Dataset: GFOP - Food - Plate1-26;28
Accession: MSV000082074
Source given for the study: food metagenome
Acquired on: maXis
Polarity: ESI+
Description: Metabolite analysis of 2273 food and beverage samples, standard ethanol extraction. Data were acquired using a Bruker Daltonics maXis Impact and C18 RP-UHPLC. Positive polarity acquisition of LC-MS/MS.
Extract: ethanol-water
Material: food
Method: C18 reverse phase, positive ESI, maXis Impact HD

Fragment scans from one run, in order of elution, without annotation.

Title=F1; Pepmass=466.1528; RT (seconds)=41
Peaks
138.064 3.20
181.072 41.60
225.036 6.14
255.038 2.80
273.052 7.28
289.124 3.09
403.104 5.04
417.093 10.93
419.148 3.59
466.154 100.00
$$$$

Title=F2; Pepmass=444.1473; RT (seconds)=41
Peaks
80.948 26.71
82.944 10.30
134.019 16.66
181.071 9.61
246.069 16.02
255.041 8.29
264.082 100.00
265.084 10.47
273.052 19.91
403.107 10.60
$$$$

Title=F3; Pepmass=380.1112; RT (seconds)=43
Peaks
138.066 14.09
181.072 100.00
182.074 9.49
203.054 99.17
219.017 6.90
221.064 17.24
237.029 13.01
255.041 28.54
273.051 53.42
274.053 6.52
$$$$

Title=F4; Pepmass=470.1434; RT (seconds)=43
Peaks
138.066 9.15
181.072 100.00
182.071 8.51
237.029 7.18
255.041 10.97
273.050 25.85
399.086 7.08
403.106 9.33
417.094 31.45
418.098 7.04
$$$$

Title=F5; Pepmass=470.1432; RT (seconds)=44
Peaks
138.066 9.60
181.072 100.00
182.074 6.53
237.029 5.76
255.040 9.89
273.052 21.07
399.081 10.98
403.106 9.99
417.095 41.60
418.097 7.89
$$$$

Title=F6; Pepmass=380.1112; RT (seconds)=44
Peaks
138.066 15.08
181.072 95.85
182.075 8.28
203.054 100.00
219.021 9.07
221.065 20.18
237.030 15.99
255.039 22.28
273.051 52.10
274.053 6.35
$$$$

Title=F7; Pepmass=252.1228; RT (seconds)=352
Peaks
105.070 4.22
123.044 28.30
133.066 10.56
151.076 100.00
152.078 7.95
175.073 8.39
193.086 5.45
$$$$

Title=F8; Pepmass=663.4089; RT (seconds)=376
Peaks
327.214 100.00
328.218 16.58
329.221 5.42
359.181 44.65
360.191 8.23
622.033 32.57
623.045 5.48
663.409 38.26
$$$$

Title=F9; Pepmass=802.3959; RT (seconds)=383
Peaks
152.069 3.21
220.037 20.26
250.046 4.76
268.057 4.12
337.274 100.00
338.277 24.57
466.133 3.48
556.300 12.85
557.303 3.19
$$$$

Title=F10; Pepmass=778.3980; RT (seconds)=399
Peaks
140.069 11.77
152.069 17.99
220.037 11.26
313.274 100.00
314.277 23.13
514.291 16.39
532.304 97.75
533.309 29.32
562.313 13.54
580.325 11.46
$$$$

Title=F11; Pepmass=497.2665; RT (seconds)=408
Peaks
184.073 13.44
195.003 16.46
337.277 29.03
377.265 11.24
439.221 18.77
457.233 100.00
458.236 17.49
471.186 11.18
473.198 27.81
474.201 9.74
$$$$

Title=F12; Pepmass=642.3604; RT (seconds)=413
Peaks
188.093 9.42
206.101 3.85
220.037 10.03
337.275 7.14
339.289 100.00
340.293 25.59
343.178 4.51
556.309 3.19
642.357 3.19
$$$$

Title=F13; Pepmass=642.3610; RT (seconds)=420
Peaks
152.071 12.14
188.092 36.87
206.101 12.83
294.074 8.53
339.289 100.00
340.293 23.47
540.309 13.17
558.319 34.81
559.325 11.20
588.331 8.59
$$$$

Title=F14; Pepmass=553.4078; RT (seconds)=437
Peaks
184.071 5.11
198.968 4.39
220.033 6.64
267.198 4.09
309.203 16.76
463.218 7.10
553.410 100.00
$$$$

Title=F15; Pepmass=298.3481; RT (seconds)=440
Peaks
158.190 15.82
184.209 3.03
186.224 11.49
298.348 100.00
$$$$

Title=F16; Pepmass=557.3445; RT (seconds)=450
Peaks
285.109 7.45
295.221 5.69
311.220 49.02
312.224 5.99
557.345 100.00
$$$$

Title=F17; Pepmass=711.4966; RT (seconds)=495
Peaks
184.072 11.99
367.247 100.00
368.248 33.50
573.474 5.21
$$$$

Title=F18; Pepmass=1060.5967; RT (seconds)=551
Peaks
152.072 4.66
220.038 12.46
250.045 4.69
466.134 8.50
595.474 100.00
596.473 46.95
597.482 10.47
814.500 13.78
815.504 9.57
1060.593 6.48
$$$$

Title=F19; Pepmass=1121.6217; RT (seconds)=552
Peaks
163.060 0.94
335.257 3.65
336.262 1.29
430.186 0.85
614.477 0.93
843.406 2.15
844.406 0.67
1121.622 100.00
$$$$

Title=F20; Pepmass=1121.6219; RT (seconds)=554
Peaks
163.060 1.92
335.256 3.52
336.267 1.68
843.384 2.33
844.393 1.86
1121.623 100.00
$$$$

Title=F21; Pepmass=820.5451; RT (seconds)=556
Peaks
146.981 14.78
184.073 93.55
186.078 4.99
637.482 100.00
638.480 35.96
639.487 12.89
761.472 59.47
762.473 35.91
763.485 9.98
820.550 74.37
$$$$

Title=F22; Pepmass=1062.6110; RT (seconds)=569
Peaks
152.070 7.04
220.037 14.89
466.133 8.26
597.489 100.00
598.491 40.19
599.495 8.06
816.517 15.92
817.522 7.74
1026.589 4.47
1062.614 9.12
$$$$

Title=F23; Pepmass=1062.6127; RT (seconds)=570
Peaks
152.070 5.24
220.037 14.26
448.121 3.52
466.131 7.42
597.488 100.00
598.492 41.53
599.494 8.82
816.516 14.20
817.521 7.45
1062.614 5.83
$$$$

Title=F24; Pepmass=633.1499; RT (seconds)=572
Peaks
223.065 7.09
225.052 5.94
285.009 5.49
299.059 7.37
301.061 9.01
355.072 8.83
356.074 7.64
357.069 22.89
358.068 6.70
633.151 100.00
$$$$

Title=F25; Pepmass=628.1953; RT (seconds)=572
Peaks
223.063 49.90
224.063 13.95
225.045 26.22
285.010 37.40
299.062 48.32
355.070 100.00
356.071 25.59
357.069 16.99
359.031 24.16
371.102 19.14
$$$$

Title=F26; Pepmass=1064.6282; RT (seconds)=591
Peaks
220.037 13.71
250.047 4.69
263.237 3.58
466.132 7.13
599.504 100.00
600.508 39.92
601.509 8.94
818.534 15.27
819.537 6.99
1064.628 6.42
$$$$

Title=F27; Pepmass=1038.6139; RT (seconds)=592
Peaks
152.071 4.15
220.036 13.88
448.122 3.53
466.133 7.54
573.488 100.00
574.493 40.06
575.497 8.42
792.517 14.39
793.520 7.76
1038.616 6.40
$$$$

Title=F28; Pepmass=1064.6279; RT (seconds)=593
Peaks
152.070 3.69
220.037 13.94
250.048 3.62
466.132 6.79
599.504 100.00
600.507 40.97
601.511 8.44
818.533 16.80
819.536 8.67
1064.629 6.50
$$$$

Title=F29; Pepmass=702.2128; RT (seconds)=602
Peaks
184.073 35.33
223.063 45.87
225.043 17.22
285.010 27.59
299.062 52.10
355.072 100.00
356.071 29.66
359.029 49.58
371.103 24.82
429.090 20.23
$$$$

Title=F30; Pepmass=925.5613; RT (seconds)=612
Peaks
206.019 12.25
290.040 30.20
308.052 16.09
326.061 100.00
327.066 9.28
599.505 12.27
621.488 10.83
719.461 11.54
720.465 6.10
925.562 23.74
$$$$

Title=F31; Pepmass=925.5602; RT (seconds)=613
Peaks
206.018 7.34
290.040 28.69
308.050 15.59
326.061 100.00
327.065 8.78
599.507 9.84
621.484 10.94
719.462 13.44
720.465 5.70
925.562 23.03
$$$$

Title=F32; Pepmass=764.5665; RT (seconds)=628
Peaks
164.009 0.63
184.073 3.88
764.565 100.00
$$$$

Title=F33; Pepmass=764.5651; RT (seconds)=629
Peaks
184.073 5.46
482.310 0.84
597.488 0.69
598.487 0.84
620.467 0.82
623.507 0.81
764.566 100.00
$$$$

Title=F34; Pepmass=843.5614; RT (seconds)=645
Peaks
184.072 7.06
200.120 5.25
521.375 4.87
575.501 9.56
649.415 5.87
843.555 100.00
$$$$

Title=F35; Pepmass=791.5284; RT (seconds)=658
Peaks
184.072 16.13
535.291 7.87
788.613 5.28
789.576 4.18
791.529 100.00
$$$$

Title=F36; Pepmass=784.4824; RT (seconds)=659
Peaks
167.978 3.56
184.073 41.46
185.077 4.42
185.988 5.17
325.210 3.94
439.227 7.82
504.247 8.70
599.502 5.44
741.464 4.31
784.487 100.00
$$$$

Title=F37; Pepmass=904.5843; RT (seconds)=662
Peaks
188.093 9.69
290.041 8.31
304.082 7.15
326.062 22.28
601.521 100.00
602.521 43.77
603.527 8.58
901.596 58.89
902.099 56.74
902.602 33.50
$$$$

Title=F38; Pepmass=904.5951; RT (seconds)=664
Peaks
188.094 8.59
290.039 7.04
304.081 7.23
326.061 23.95
601.519 100.00
602.524 46.53
603.530 8.81
901.596 65.43
902.101 54.15
902.599 29.39
$$$$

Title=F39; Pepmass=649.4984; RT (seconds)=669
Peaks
209.114 14.99
411.348 5.59
439.376 6.57
440.382 4.19
447.309 13.22
448.312 4.38
449.325 8.61
461.359 5.14
647.487 100.00
649.501 87.40
$$$$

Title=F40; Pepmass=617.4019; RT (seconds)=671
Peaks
327.259 12.30
337.273 7.54
339.286 9.11
355.286 6.96
383.318 16.91
477.987 9.94
540.005 35.33
549.415 100.00
550.416 37.30
558.017 16.80
$$$$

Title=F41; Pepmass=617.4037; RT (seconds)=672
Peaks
327.250 9.16
383.314 16.76
455.987 9.38
475.994 8.79
477.987 22.60
540.008 53.27
549.412 100.00
550.413 36.04
551.425 10.71
558.013 16.69
$$$$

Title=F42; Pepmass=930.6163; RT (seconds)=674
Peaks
164.008 19.76
326.062 14.59
621.485 12.92
622.491 8.20
719.461 15.71
762.502 55.27
763.507 28.22
764.513 9.48
927.571 6.59
930.616 100.00
$$$$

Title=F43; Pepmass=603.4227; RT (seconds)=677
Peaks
535.435 100.00
536.436 33.91
537.445 7.26
601.483 3.80
$$$$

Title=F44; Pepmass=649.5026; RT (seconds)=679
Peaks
209.115 8.31
425.331 6.63
439.380 10.21
447.310 19.09
448.310 7.57
449.327 20.41
450.333 6.71
647.487 100.00
647.761 6.63
649.500 92.38
$$$$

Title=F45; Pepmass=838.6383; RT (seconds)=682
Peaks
158.964 3.03
575.502 3.29
599.503 4.14
838.641 100.00
$$$$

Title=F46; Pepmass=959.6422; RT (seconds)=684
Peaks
475.281 2.94
533.340 5.08
591.369 5.15
707.450 3.15
956.666 2.73
957.676 2.91
959.640 100.00
$$$$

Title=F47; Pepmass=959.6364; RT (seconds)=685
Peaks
475.285 4.17
707.447 3.17
765.497 3.37
957.660 2.69
959.643 100.00
$$$$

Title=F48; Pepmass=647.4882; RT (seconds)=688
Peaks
141.130 3.06
169.123 3.39
183.175 5.96
209.116 20.43
425.327 7.36
439.381 8.22
447.310 24.41
448.316 6.65
461.363 5.69
647.488 100.00
$$$$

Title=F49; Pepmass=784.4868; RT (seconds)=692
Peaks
167.979 5.77
184.071 5.88
185.989 2.62
325.212 8.21
439.226 9.19
461.205 2.25
504.248 7.92
784.487 100.00
$$$$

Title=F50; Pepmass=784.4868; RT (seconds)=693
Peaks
167.980 8.81
184.074 3.16
185.987 4.73
325.211 9.08
439.225 9.03
440.224 3.30
461.209 3.44
504.247 12.77
781.571 3.28
784.487 100.00
$$$$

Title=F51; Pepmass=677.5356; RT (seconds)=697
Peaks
237.147 15.25
439.383 12.94
455.381 4.94
461.357 8.65
475.343 14.09
476.346 5.65
477.355 10.96
674.540 4.61
675.519 94.82
677.533 100.00
$$$$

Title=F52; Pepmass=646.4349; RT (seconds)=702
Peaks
90.977 5.77
355.284 12.94
377.263 12.17
378.273 4.01
411.352 6.28
439.382 4.21
461.365 3.65
577.445 100.00
578.447 42.11
579.448 11.78
$$$$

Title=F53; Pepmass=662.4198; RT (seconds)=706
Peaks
383.142 9.59
439.206 24.73
495.266 100.00
496.271 30.96
551.332 61.13
552.334 36.57
577.442 9.59
578.459 7.40
607.388 48.05
608.392 27.05
$$$$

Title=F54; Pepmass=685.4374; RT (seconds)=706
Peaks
685.438 100.00
$$$$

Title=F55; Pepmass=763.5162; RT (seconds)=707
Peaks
101.071 100.00
120.966 19.92
164.008 50.68
599.507 20.43
600.510 11.60
621.486 42.02
622.491 13.02
719.462 23.91
720.466 7.34
763.513 18.09
$$$$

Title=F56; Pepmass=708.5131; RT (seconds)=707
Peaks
439.206 18.85
495.269 75.54
496.272 18.02
551.329 94.24
552.332 32.76
607.394 100.00
608.399 41.43
663.456 89.70
664.462 36.89
665.458 10.62
$$$$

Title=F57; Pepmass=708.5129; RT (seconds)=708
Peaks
439.207 17.86
495.267 62.70
496.271 22.08
551.330 87.55
552.332 40.26
607.394 100.00
608.397 42.26
609.403 11.42
663.453 71.97
664.455 37.94
$$$$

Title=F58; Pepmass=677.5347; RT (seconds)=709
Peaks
439.203 10.00
467.408 9.72
495.267 36.40
551.327 33.11
607.389 31.32
608.390 11.33
663.456 19.18
664.458 9.39
675.518 48.34
677.535 100.00
$$$$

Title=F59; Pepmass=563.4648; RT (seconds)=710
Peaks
561.400 14.79
563.466 100.00
$$$$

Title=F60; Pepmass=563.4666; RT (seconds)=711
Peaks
561.330 2.67
561.383 5.73
563.466 100.00
$$$$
